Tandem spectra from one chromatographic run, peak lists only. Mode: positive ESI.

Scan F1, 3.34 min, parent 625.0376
477.991 [5]
540.007 [12]
558.018 [5]
622.029 [100]
623.036 [25]

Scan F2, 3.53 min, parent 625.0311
475.990 [5]
477.993 [6]
540.007 [10]
622.028 [100]
623.033 [28]

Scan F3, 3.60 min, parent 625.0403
455.987 [4]
477.988 [5]
540.007 [14]
558.014 [6]
622.027 [100]
623.033 [26]

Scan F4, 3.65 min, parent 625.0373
393.968 [5]
477.991 [4]
540.007 [14]
541.010 [4]
558.009 [5]
622.029 [100]
623.034 [31]

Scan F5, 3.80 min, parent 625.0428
477.991 [6]
540.007 [12]
558.017 [5]
622.029 [100]
623.032 [27]

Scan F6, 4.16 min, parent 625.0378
477.989 [7]
540.007 [15]
558.017 [6]
622.029 [100]
623.033 [23]

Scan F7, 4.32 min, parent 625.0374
477.989 [6]
540.004 [14]
558.016 [5]
622.028 [100]
623.033 [26]

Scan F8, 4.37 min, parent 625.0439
475.998 [4]
477.992 [6]
540.005 [19]
558.019 [5]
622.028 [100]
623.033 [34]

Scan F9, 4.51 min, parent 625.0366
393.970 [4]
477.986 [4]
540.007 [14]
558.020 [4]
622.029 [100]
623.031 [24]

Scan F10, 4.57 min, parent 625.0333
477.992 [6]
540.004 [12]
558.013 [4]
622.030 [100]
623.034 [25]

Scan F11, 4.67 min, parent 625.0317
477.988 [7]
540.007 [15]
558.018 [7]
622.030 [100]
623.033 [24]

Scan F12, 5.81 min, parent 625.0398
477.988 [6]
540.005 [16]
558.008 [5]
622.027 [100]
623.031 [23]

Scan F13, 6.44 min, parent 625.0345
393.973 [5]
477.988 [7]
540.010 [15]
558.014 [4]
622.028 [100]
623.031 [29]

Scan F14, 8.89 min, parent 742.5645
86.101 [5]
184.074 [100]
185.080 [10]
381.290 [18]
382.301 [10]

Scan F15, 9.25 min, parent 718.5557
109.104 [7]
117.091 [8]
125.095 [5]
175.133 [20]
184.073 [100]
185.085 [6]
213.148 [6]
503.354 [5]
505.337 [12]
563.359 [5]

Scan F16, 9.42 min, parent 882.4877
133.087 [11]
196.102 [5]
246.916 [5]
281.999 [6]
305.928 [5]
305.980 [100]
306.980 [18]
307.985 [7]
601.522 [5]
880.495 [12]

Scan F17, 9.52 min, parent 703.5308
99.079 [7]
117.094 [11]
175.029 [6]
175.132 [15]
184.073 [100]
233.176 [7]
339.292 [13]
371.106 [6]

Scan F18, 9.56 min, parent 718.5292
97.068 [8]
117.091 [12]
175.133 [16]
180.913 [7]
184.072 [100]
215.160 [7]
310.308 [7]
505.324 [11]
573.452 [7]
577.511 [11]

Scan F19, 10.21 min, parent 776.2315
184.073 [51]
223.062 [47]
299.060 [41]
355.070 [100]
356.073 [23]
359.027 [50]
371.100 [39]
372.098 [24]
373.086 [18]
429.089 [28]

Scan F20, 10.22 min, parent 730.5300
115.078 [11]
157.119 [5]
166.108 [5]
175.129 [9]
184.075 [100]
185.075 [11]
233.170 [12]
444.812 [5]

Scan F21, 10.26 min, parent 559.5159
111.081 [5]
559.514 [100]

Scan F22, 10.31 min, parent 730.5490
97.064 [5]
117.093 [20]
157.124 [6]
175.127 [14]
184.074 [100]
224.162 [5]
231.158 [6]
233.174 [10]
251.184 [5]
291.218 [7]

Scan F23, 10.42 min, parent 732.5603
117.093 [4]
123.081 [4]
157.122 [10]
166.127 [6]
175.117 [5]
184.074 [100]
185.070 [6]
233.173 [14]
350.245 [5]
505.339 [5]

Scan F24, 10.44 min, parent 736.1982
157.119 [16]
175.132 [17]
184.073 [100]
185.080 [29]
186.127 [8]
215.163 [10]
233.171 [31]
309.223 [12]
447.292 [11]
734.587 [10]

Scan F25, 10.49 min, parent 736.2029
117.093 [16]
157.121 [11]
175.133 [37]
184.072 [100]
233.172 [16]
291.220 [13]
313.207 [9]
367.267 [9]
389.259 [11]
734.572 [12]

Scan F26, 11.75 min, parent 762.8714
101.069 [100]
117.090 [29]
175.132 [29]
184.075 [20]
186.122 [22]
233.175 [31]
244.163 [20]
447.289 [19]
621.412 [31]
738.503 [18]

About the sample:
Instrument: maXis
Run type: blank
Method: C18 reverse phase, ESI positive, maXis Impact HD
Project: Antibiotic Mice All Tissue
Tags: Antibiotics, Bile Acids, Mice tissue
